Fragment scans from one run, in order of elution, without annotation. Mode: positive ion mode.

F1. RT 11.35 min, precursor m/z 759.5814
Large at m/z 391.241 / 759.583.
Medium at m/z 392.246 / 757.553 / 392.212 / 389.216 / 757.588 / 211.093 / 393.208 / 390.217.
Small at m/z 369.360 / 175.150 / 182.077 / 505.349 / 394.208 / 394.247 / 743.567 / 165.091 / 388.200 / 756.556 / 375.190 / 620.519 / 387.215 / 757.663 / 506.322 / 201.160 / 757.354 / 563.423.

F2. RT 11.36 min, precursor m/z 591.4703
Large at m/z 223.127.
Medium at m/z 591.468 / 224.134.
Small at m/z 224.096 / 149.141 / 589.369 / 223.068 / 161.129 / 369.344 / 135.110 / 589.437 / 175.154 / 193.200.

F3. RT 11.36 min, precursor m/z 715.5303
Large at m/z 347.183 / 645.533 / 715.528 / 647.546.
Medium at m/z 349.190 / 648.570 / 646.554 / 348.178 / 646.513 / 350.191 / 713.519 / 647.452.
Small at m/z 135.114 / 644.597 / 649.594 / 649.537 / 347.117 / 351.185 / 301.052 / 345.201 / 306.235 / 147.116 / 369.325 / 325.891 / 329.215.

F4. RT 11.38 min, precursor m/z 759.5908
Large at m/z 391.240 / 759.583.
Medium at m/z 392.246 / 389.224 / 757.577 / 393.226 / 182.078 / 390.220 / 375.217.
Small at m/z 505.358 / 210.111 / 756.551 / 503.346 / 620.524 / 387.211 / 183.063 / 123.117 / 476.329 / 621.550 / 259.246 / 394.212 / 504.371 / 391.109 / 335.186 / 704.545 / 691.482 / 563.422 / 483.383.

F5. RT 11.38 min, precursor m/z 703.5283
Large at m/z 335.181 / 703.530.
Medium at m/z 184.072 / 333.167 / 633.535 / 336.182 / 634.539.
Small at m/z 337.190 / 701.545 / 701.508 / 226.950 / 334.176 / 335.103 / 633.475 / 135.114 / 635.552 / 634.477 / 334.137 / 337.143 / 219.220 / 331.172 / 635.511 / 338.197 / 383.296 / 158.964 / 193.197 / 338.168 / 636.519.

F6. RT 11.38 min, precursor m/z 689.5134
Large at m/z 321.163.
Medium at m/z 689.515 / 322.168 / 687.587 / 619.529.
Small at m/z 323.163 / 687.416 / 687.512 / 184.073 / 320.184 / 620.540 / 686.419 / 319.193 / 317.173 / 318.171 / 686.590 / 369.344 / 620.489 / 319.163 / 621.540 / 619.367 / 321.074 / 687.370 / 318.199 / 321.039 / 319.120 / 685.487 / 322.232.

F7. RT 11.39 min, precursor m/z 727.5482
Large at m/z 357.201 / 659.553 / 725.541 / 660.557.
Medium at m/z 591.474 / 661.576 / 685.429 / 363.213 / 359.213 / 686.434 / 223.130 / 542.474 / 666.487 / 358.210 / 339.152 / 358.166 / 661.530 / 146.981 / 369.348 / 725.441 / 361.202 / 667.475 / 224.135 / 123.112 / 356.168.
Small at m/z 339.121 / 591.372 / 591.421.

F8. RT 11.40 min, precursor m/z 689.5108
Large at m/z 321.167.
Medium at m/z 689.510 / 322.171 / 687.580 / 687.512 / 619.527 / 320.181.
Small at m/z 686.438 / 687.448 / 184.070 / 323.185 / 319.193 / 686.496 / 317.173 / 620.564 / 252.156 / 335.254 / 320.127 / 369.354 / 137.129 / 620.450 / 686.561 / 280.995 / 687.379 / 176.155 / 161.131 / 319.148 / 321.065.

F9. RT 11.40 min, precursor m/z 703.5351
Large at m/z 335.180 / 703.527 / 184.073.
Medium at m/z 633.540 / 336.184 / 333.172 / 226.957 / 701.551 / 634.545 / 337.194 / 635.543.
Small at m/z 158.957 / 333.139 / 334.200 / 335.103 / 338.185 / 700.566 / 369.349 / 337.159 / 633.436 / 334.133 / 316.199 / 98.987 / 149.117 / 700.616 / 175.151 / 337.109 / 135.114.

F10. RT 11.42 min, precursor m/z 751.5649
Large at m/z 383.212 / 751.568 / 749.593 / 748.562.
Medium at m/z 384.219 / 748.618 / 381.212 / 747.577 / 385.208 / 685.579 / 685.536 / 619.525 / 748.512 / 169.046 / 387.208 / 379.197 / 348.225 / 686.570 / 686.515 / 749.653 / 617.499.
Small at m/z 369.345 / 226.935 / 139.075 / 203.178 / 503.212 / 386.194 / 379.246.

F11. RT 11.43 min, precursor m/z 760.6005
Large at m/z 391.244 / 760.599 / 182.079 / 392.249.
Medium at m/z 758.576 / 389.219 / 476.343 / 757.573 / 390.232 / 504.362 / 393.208 / 393.239 / 391.159 / 477.342 / 375.208 / 211.098 / 184.047.
Small at m/z 392.162 / 758.472 / 369.342 / 394.236 / 183.079 / 505.360 / 161.130 / 388.323 / 184.069 / 335.186 / 689.507.

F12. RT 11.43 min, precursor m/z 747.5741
Large at m/z 745.570 / 747.564 / 377.223 / 379.207.
Medium at m/z 383.214 / 378.228 / 375.213 / 744.565 / 376.220 / 463.295 / 169.043 / 168.060 / 743.558 / 745.470 / 579.519 / 492.339 / 377.155 / 380.236.
Small at m/z 469.345 / 359.210 / 195.096 / 745.390 / 380.204 / 369.352 / 379.155 / 601.511 / 464.307 / 259.236.

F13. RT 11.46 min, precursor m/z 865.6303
Large at m/z 865.632 / 226.952.
Medium at m/z 158.965 / 833.615 / 834.613 / 862.642 / 863.655.
Small at m/z 861.676 / 799.584 / 733.570 / 833.550 / 369.355 / 727.535 / 862.541 / 799.645 / 863.593 / 577.384 / 835.599 / 584.404 / 543.493 / 290.127 / 801.570 / 583.398 / 660.570 / 833.475 / 256.147 / 378.029 / 349.068.

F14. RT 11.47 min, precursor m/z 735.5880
Large at m/z 367.245 / 735.580 / 670.609.
Medium at m/z 733.550 / 369.354 / 368.242 / 363.215 / 365.189 / 732.565 / 364.215 / 733.509 / 367.171 / 147.113 / 671.607 / 671.558.
Small at m/z 369.242 / 370.371 / 670.489 / 175.147 / 672.580 / 162.139 / 184.070 / 366.232 / 125.003 / 203.167 / 229.191 / 371.169 / 155.027.

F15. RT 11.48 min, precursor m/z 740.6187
Large at m/z 670.611 / 671.618 / 375.218.
Medium at m/z 672.612 / 368.259 / 671.524 / 369.344 / 184.077 / 737.562 / 373.191 / 375.169 / 376.208 / 367.221 / 738.589 / 673.548 / 673.587 / 369.252 / 672.553 / 109.099.
Small at m/z 147.124 / 674.565 / 737.470 / 372.214 / 377.228 / 670.428 / 361.239 / 371.187 / 189.082.

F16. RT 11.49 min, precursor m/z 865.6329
Large at m/z 226.948 / 158.963 / 865.626.
Medium at m/z 833.611 / 498.235 / 261.117 / 801.599 / 161.133 / 369.328.
Small at m/z 150.143 / 863.632 / 134.998 / 227.944 / 862.642 / 733.561 / 159.965 / 732.584 / 261.096 / 861.481 / 361.244 / 667.470 / 803.544 / 437.262 / 238.132 / 455.302 / 861.564 / 383.270 / 659.569.

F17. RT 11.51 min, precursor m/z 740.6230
Large at m/z 670.611 / 671.612 / 375.214.
Medium at m/z 369.346 / 184.072 / 373.204 / 672.610 / 371.219 / 673.573 / 368.240 / 309.207.
Small at m/z 369.302 / 737.608 / 737.554 / 736.589 / 371.169 / 738.619 / 369.196 / 371.135 / 374.191 / 189.169 / 674.446 / 738.552 / 373.154 / 376.227 / 370.269 / 147.107 / 189.087.

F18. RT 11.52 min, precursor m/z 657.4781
Large at m/z 289.138 / 657.485.
Medium at m/z 593.496 / 225.146 / 290.138.
Small at m/z 291.139 / 339.279 / 591.518 / 145.101 / 223.131 / 124.059 / 655.573 / 655.622.

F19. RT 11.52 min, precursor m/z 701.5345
Large at m/z 335.181 / 184.073.
Medium at m/z 633.537 / 634.531 / 333.157 / 334.194 / 226.951 / 635.549 / 631.531 / 632.584 / 699.538 / 336.193 / 383.350 / 158.956 / 132.098.
Small at m/z 335.227 / 226.906 / 633.446 / 215.173 / 634.474 / 319.190 / 383.322 / 150.137 / 698.629 / 337.197 / 632.531 / 185.075.

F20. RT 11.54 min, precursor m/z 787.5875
Large at m/z 787.588 / 419.243.
Medium at m/z 785.613 / 349.188 / 387.210 / 717.532 / 420.236 / 417.263 / 421.237 / 405.259 / 783.620 / 355.179 / 718.550 / 341.207 / 350.194 / 784.619.
Small at m/z 421.143 / 418.263 / 388.214 / 223.094 / 367.325 / 784.549 / 421.193 / 423.238 / 532.400 / 235.133 / 238.132 / 355.148.

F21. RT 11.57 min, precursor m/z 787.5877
Large at m/z 787.584 / 785.624 / 419.243.
Medium at m/z 417.254 / 717.545 / 355.188 / 420.240 / 784.593 / 532.405 / 783.613 / 421.240 / 238.140 / 208.085 / 349.193 / 387.193 / 418.264 / 341.205 / 718.552 / 405.225 / 387.223 / 422.219 / 238.100 / 784.534 / 719.559 / 579.533 / 505.349 / 647.563 / 418.231.

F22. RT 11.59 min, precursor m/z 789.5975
Large at m/z 789.605 / 787.589 / 421.216 / 419.241 / 238.134.
Medium at m/z 420.234 / 418.259 / 786.595 / 183.064 / 355.183 / 387.210 / 532.388 / 424.233 / 666.472 / 208.094 / 417.258 / 349.207 / 421.168 / 422.234 / 405.204 / 723.603 / 505.341 / 532.349 / 563.409 / 405.239 / 423.235 / 542.474 / 239.134.

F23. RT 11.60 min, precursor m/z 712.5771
Large at m/z 349.194 / 644.597 / 645.600.
Medium at m/z 647.552 / 347.176 / 369.344 / 646.545 / 347.215 / 648.546 / 645.517 / 646.599 / 341.190 / 343.180 / 344.211.
Small at m/z 652.443 / 331.191 / 342.196 / 370.351 / 528.485 / 415.166 / 327.227 / 536.978 / 350.184 / 156.928 / 166.080 / 647.468 / 121.097 / 346.211.

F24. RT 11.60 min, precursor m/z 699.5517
Large at m/z 335.181 / 631.550 / 632.570 / 333.198.
Medium at m/z 333.167 / 226.951 / 633.553 / 184.071 / 334.202 / 334.159 / 331.193 / 697.658 / 383.317 / 369.354 / 697.537 / 158.962.
Small at m/z 634.555 / 223.119 / 109.108 / 301.159 / 386.276 / 161.126 / 105.060 / 362.915 / 632.396 / 319.161 / 316.238 / 331.130.

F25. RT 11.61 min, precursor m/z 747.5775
Large at m/z 745.574 / 377.225 / 377.206 / 747.582.
Medium at m/z 379.216 / 378.222 / 744.560 / 745.471 / 359.203 / 360.220 / 341.209 / 369.353 / 439.342 / 376.218 / 461.320 / 169.047.
Small at m/z 491.333 / 226.950 / 167.071 / 361.194 / 489.349 / 270.981 / 601.465 / 189.144 / 383.207 / 347.173 / 375.211 / 380.234.

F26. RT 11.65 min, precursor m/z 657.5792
Large at m/z 657.579.
Medium at m/z 289.134 / 225.140.
Small at m/z 593.469 / 290.131 / 593.222 / 293.140 / 158.968 / 655.464 / 165.079 / 593.513 / 304.153 / 655.537.

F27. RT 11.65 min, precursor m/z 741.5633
Large at m/z 673.571 / 674.581 / 377.228.
Medium at m/z 359.223 / 670.610 / 671.605 / 675.574 / 375.202 / 373.199 / 369.351.
Small at m/z 371.178 / 670.555 / 147.119 / 161.127 / 370.353 / 341.206 / 243.219 / 674.468 / 671.561 / 369.321 / 135.120 / 675.523 / 739.600 / 605.543 / 579.526 / 376.211 / 672.613 / 389.267.

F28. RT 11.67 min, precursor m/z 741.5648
Large at m/z 673.575 / 674.584.
Medium at m/z 377.227 / 359.221 / 675.584 / 341.212.
Small at m/z 375.219 / 376.207 / 369.358 / 670.596 / 330.159 / 674.453 / 184.069 / 374.238 / 673.362 / 727.523 / 375.179 / 373.210 / 671.602 / 461.319 / 161.132 / 301.190 / 109.094 / 329.247 / 368.226 / 579.549 / 331.220 / 368.187.

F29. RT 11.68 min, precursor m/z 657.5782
Large at m/z 657.578.
Medium at m/z 289.134 / 226.175 / 369.332 / 287.135.
Small at m/z 244.197 / 290.147 / 593.445 / 317.223 / 593.505 / 655.549 / 653.378 / 290.022.

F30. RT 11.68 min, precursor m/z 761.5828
Large at m/z 761.579 / 375.217 / 393.222 / 759.591 / 391.247.
Medium at m/z 392.245 / 376.215 / 394.227 / 758.576 / 757.599 / 183.066 / 743.576 / 182.081 / 317.164 / 375.159 / 394.264 / 391.174.
Small at m/z 389.227 / 392.202 / 223.132 / 759.491 / 165.162 / 348.220 / 478.337 / 135.002 / 369.342 / 135.113 / 478.301.

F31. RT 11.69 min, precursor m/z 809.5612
Large at m/z 673.577 / 674.577.
Medium at m/z 805.606 / 675.581 / 806.604 / 745.589 / 158.964.
Small at m/z 807.583 / 670.620 / 671.603 / 673.424 / 269.171 / 670.585 / 437.239 / 367.335 / 743.552 / 367.312 / 805.538 / 184.066 / 383.325 / 807.690 / 227.078 / 674.472 / 239.172 / 134.993 / 442.207 / 128.141 / 312.278.

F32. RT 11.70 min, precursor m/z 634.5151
Large at m/z 266.170.
Medium at m/z 634.516 / 267.174.
Small at m/z 226.943 / 631.572 / 632.564 / 268.179 / 105.072 / 158.960 / 161.134 / 269.145.

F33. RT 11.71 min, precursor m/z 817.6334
Large at m/z 815.629 / 817.630 / 369.239.
Medium at m/z 433.279 / 434.292 / 745.564 / 746.567 / 814.577 / 435.305 / 401.259 / 451.260 / 370.253 / 815.420 / 814.638 / 238.133 / 448.230 / 747.551.
Small at m/z 747.610 / 270.980 / 448.264 / 359.225 / 533.342 / 434.252 / 361.195 / 378.221 / 813.636 / 449.276 / 405.253.

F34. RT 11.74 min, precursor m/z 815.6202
Large at m/z 815.615.
Medium at m/z 369.242 / 433.289 / 745.570 / 401.268.
Small at m/z 813.603 / 448.260 / 434.266 / 447.275 / 746.582 / 749.605 / 783.590 / 449.252 / 747.589 / 370.236 / 786.613 / 270.969 / 184.078 / 675.583 / 210.102 / 451.263 / 226.949 / 237.109 / 675.530 / 253.143 / 563.375 / 378.226 / 405.310.

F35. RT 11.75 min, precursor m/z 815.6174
Large at m/z 815.620.
Medium at m/z 433.297 / 369.242.
Small at m/z 401.264 / 745.581 / 813.624 / 377.232 / 448.276 / 434.288 / 359.217 / 747.556 / 435.275 / 675.565 / 784.588 / 449.268 / 434.246 / 184.069 / 812.626 / 402.275 / 751.592 / 749.590 / 185.081 / 451.267 / 433.212 / 746.564 / 369.335 / 783.547 / 447.289.

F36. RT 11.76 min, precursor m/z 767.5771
Large at m/z 699.587 / 700.594.
Medium at m/z 702.541 / 369.355 / 699.472 / 226.955 / 334.191 / 370.341 / 701.603 / 397.197.
Small at m/z 259.236 / 401.216 / 701.569 / 634.513 / 403.197 / 765.560 / 398.224 / 633.543 / 430.915 / 147.120 / 631.512 / 764.593 / 184.070 / 319.225 / 393.250 / 765.611 / 175.135 / 700.472.

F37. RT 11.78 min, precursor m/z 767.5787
Large at m/z 699.586 / 700.593.
Medium at m/z 701.592 / 401.235 / 226.950 / 369.343 / 397.200 / 699.448 / 368.337.
Small at m/z 702.541 / 175.150 / 764.618 / 633.539 / 703.527 / 765.525 / 161.135 / 763.574 / 370.365 / 354.227 / 397.265 / 399.225 / 191.078 / 701.443 / 367.324 / 154.143 / 151.074 / 577.401 / 147.120.

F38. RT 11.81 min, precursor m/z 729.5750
Large at m/z 359.215 / 361.232 / 727.564.
Medium at m/z 729.572 / 361.198 / 360.228 / 685.431 / 363.214 / 360.196 / 349.198 / 364.211 / 362.232 / 727.460.
Small at m/z 364.187 / 149.128 / 661.577 / 543.484 / 370.341 / 384.339 / 112.068 / 365.188 / 659.558 / 662.577 / 147.118 / 383.305 / 686.357 / 686.459 / 543.449.

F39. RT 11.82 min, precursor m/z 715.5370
Large at m/z 349.196 / 347.192 / 347.215.
Medium at m/z 647.555 / 715.528 / 350.200 / 348.220 / 648.571 / 648.527 / 649.586 / 644.608 / 645.565.
Small at m/z 647.484 / 712.548 / 347.114 / 373.208 / 331.165 / 649.520 / 711.395 / 147.119 / 241.094 / 107.074 / 226.968 / 348.118 / 369.330 / 514.352.

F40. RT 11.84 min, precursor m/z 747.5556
Large at m/z 379.205 / 747.549.
Medium at m/z 745.573 / 380.207 / 377.226 / 378.228.
Small at m/z 359.218 / 376.209 / 744.551 / 347.179 / 377.178 / 375.214 / 727.572 / 743.559 / 379.114 / 715.539 / 341.219 / 270.975 / 381.203 / 675.580 / 369.343 / 380.123 / 745.410 / 381.235 / 461.317 / 744.458 / 200.947 / 348.190.

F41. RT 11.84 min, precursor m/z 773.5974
Large at m/z 773.594 / 405.259 / 405.233 / 404.243 / 406.258 / 407.245 / 771.596.
Medium at m/z 226.948 / 406.217 / 408.235 / 407.214 / 403.244 / 369.349 / 184.066 / 489.351 / 182.082 / 703.535 / 408.202 / 387.228 / 404.200 / 702.544.
Small at m/z 176.063 / 770.604 / 389.234 / 405.154 / 709.516 / 401.211 / 332.174.

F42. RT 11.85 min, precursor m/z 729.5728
Large at m/z 359.218 / 361.231 / 727.554 / 363.206 / 729.567.
Medium at m/z 685.432 / 685.397 / 686.423 / 360.219 / 362.235 / 661.540 / 686.455 / 662.576 / 659.575 / 727.490 / 667.450 / 364.198 / 369.344 / 225.147 / 659.525 / 363.151 / 658.578.
Small at m/z 383.321 / 357.198 / 544.490 / 687.439 / 726.545 / 364.227.

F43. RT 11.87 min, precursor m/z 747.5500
Large at m/z 379.205 / 747.551.
Medium at m/z 380.209 / 745.569 / 377.227.
Small at m/z 347.174 / 378.231 / 381.209 / 359.212 / 744.555 / 348.169 / 270.975 / 375.203 / 184.068 / 341.204 / 369.349 / 360.221 / 147.116 / 161.132 / 381.148 / 727.565.

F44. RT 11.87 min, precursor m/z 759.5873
Large at m/z 391.244 / 759.585.
Medium at m/z 392.241 / 393.254 / 390.221 / 757.571 / 389.222.
Small at m/z 358.209 / 621.491 / 388.212 / 233.114 / 226.955 / 394.222 / 756.566 / 375.216 / 391.099 / 743.563 / 369.348 / 200.951 / 317.181 / 394.197 / 394.256 / 193.084 / 109.103 / 376.172 / 388.329 / 162.146 / 359.211.

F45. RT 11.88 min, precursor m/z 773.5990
Large at m/z 773.593 / 405.260 / 407.239.
Medium at m/z 226.953 / 406.231 / 404.241 / 403.245 / 771.603 / 771.544 / 408.241 / 387.255 / 372.207 / 709.538 / 369.354 / 407.198.
Small at m/z 197.072 / 158.962 / 409.241 / 369.320 / 407.284 / 770.633 / 184.063 / 703.530 / 490.345 / 705.490 / 491.328 / 519.375 / 727.577.

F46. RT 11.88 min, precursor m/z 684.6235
Large at m/z 684.624 / 319.183.
Medium at m/z 317.162.
Small at m/z 320.195 / 313.206 / 318.173 / 617.533 / 149.133 / 682.456 / 320.136.

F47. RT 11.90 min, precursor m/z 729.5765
Large at m/z 361.232 / 729.575 / 363.211.
Medium at m/z 362.231 / 359.217 / 727.559 / 658.605 / 364.213.
Small at m/z 685.435 / 659.621 / 360.221 / 686.441 / 662.565 / 727.512 / 661.565 / 659.557 / 686.402 / 361.112 / 663.552 / 369.348 / 109.090 / 660.582 / 362.138 / 543.456 / 726.511 / 331.198 / 667.492 / 370.357.

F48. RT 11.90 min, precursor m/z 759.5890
Large at m/z 391.243 / 759.586.
Medium at m/z 390.217 / 392.247 / 393.236 / 757.574 / 239.122.
Small at m/z 389.229 / 391.164 / 375.207 / 607.474 / 388.233 / 394.236 / 394.206 / 757.506 / 369.362 / 95.085 / 149.126 / 181.084 / 387.256 / 392.177 / 608.487 / 756.610 / 756.562 / 358.207 / 390.115 / 226.951 / 175.068.

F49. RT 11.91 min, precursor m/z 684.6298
Large at m/z 319.186 / 684.621.
Medium at m/z 320.185.
Small at m/z 317.169 / 682.613 / 278.283 / 369.356 / 149.132 / 621.490 / 619.516 / 109.092 / 369.319 / 680.671.

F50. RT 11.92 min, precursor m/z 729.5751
Large at m/z 361.233 / 729.580 / 363.213.
Medium at m/z 362.234 / 359.217.
Small at m/z 343.222 / 658.610 / 727.563 / 364.214 / 659.574 / 685.430 / 661.574 / 659.624 / 658.530 / 360.223 / 686.440 / 662.581 / 343.181 / 660.610 / 344.228 / 726.547 / 161.131 / 349.202.

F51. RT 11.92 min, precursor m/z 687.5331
Large at m/z 319.186 / 687.534.
Medium at m/z 320.189 / 684.624.
Small at m/z 685.630 / 685.441 / 321.196 / 184.071 / 369.345 / 685.543 / 253.135.

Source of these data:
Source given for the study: animalia
MS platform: maXis
Preparation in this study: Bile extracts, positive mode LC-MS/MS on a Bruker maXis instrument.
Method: positive mode LC-MS/MS, maXis
Material: bile
Study: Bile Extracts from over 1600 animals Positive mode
